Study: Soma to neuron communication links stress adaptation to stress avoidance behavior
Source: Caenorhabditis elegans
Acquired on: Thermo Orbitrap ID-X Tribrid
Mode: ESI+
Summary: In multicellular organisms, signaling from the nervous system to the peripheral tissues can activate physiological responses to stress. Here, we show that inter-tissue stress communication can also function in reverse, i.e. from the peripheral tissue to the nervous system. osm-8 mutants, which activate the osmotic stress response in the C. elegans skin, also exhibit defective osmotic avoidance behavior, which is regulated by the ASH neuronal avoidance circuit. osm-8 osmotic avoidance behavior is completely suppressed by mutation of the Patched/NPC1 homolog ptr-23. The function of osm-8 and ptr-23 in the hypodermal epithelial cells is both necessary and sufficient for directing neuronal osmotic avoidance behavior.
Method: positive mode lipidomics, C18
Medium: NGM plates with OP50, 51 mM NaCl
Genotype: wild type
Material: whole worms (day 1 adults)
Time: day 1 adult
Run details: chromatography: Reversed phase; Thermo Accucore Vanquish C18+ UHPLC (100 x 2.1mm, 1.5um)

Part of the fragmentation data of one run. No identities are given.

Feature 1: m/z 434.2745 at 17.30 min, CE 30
84.0611, 37 | 88.1120, 100 | 125.0039, 40 | 389.7590, 39

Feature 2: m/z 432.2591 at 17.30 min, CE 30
88.1117, 100 | 91.3675, 21 | 137.5125, 20 | 189.2494, 19

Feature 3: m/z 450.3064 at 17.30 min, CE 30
59.0604, 41 | 60.0808, 60 | 88.1119, 100 | 117.9117, 30 | 219.2532, 34

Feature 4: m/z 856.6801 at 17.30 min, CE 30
109.1284, 9 | 184.0733, 100 | 197.0822, 11 | 295.0349, 9 | 373.9177, 9 | 388.3781, 8 | 464.9089, 9 | 673.6282, 13 | 797.6039, 13

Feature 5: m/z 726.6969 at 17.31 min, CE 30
102.1275, 100 | 164.5548, 90 | 403.2331, 91

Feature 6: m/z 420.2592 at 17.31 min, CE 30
79.1153, 70 | 88.1116, 100 | 99.0437, 79 | 247.1406, 62 | 265.9325, 59 | 274.1841, 70

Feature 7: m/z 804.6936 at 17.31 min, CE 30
86.0965, 3 | 124.9998, 2 | 184.0732, 100 | 185.0766, 18 | 186.0779, 10

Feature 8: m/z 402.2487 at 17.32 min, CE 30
88.1121, 100 | 102.1278, 32 | 214.1246, 33 | 314.1230, 29

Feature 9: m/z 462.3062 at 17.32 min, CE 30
59.0602, 49 | 86.8873, 37 | 88.1123, 100 | 102.1277, 75 | 131.1158, 43 | 398.8647, 45 | 413.3045, 43

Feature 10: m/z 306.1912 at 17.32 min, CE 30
53.8770, 100 | 62.3534, 81 | 136.8369, 90 | 190.3536, 92 | 294.9059, 97

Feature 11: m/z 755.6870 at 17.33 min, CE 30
128.9760, 87 | 184.0731, 100 | 223.9306, 81 | 265.8895, 81 | 638.9576, 94

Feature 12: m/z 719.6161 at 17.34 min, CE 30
79.9577, 6 | 80.0693, 1 | 659.5920, 3 | 719.6150, 100
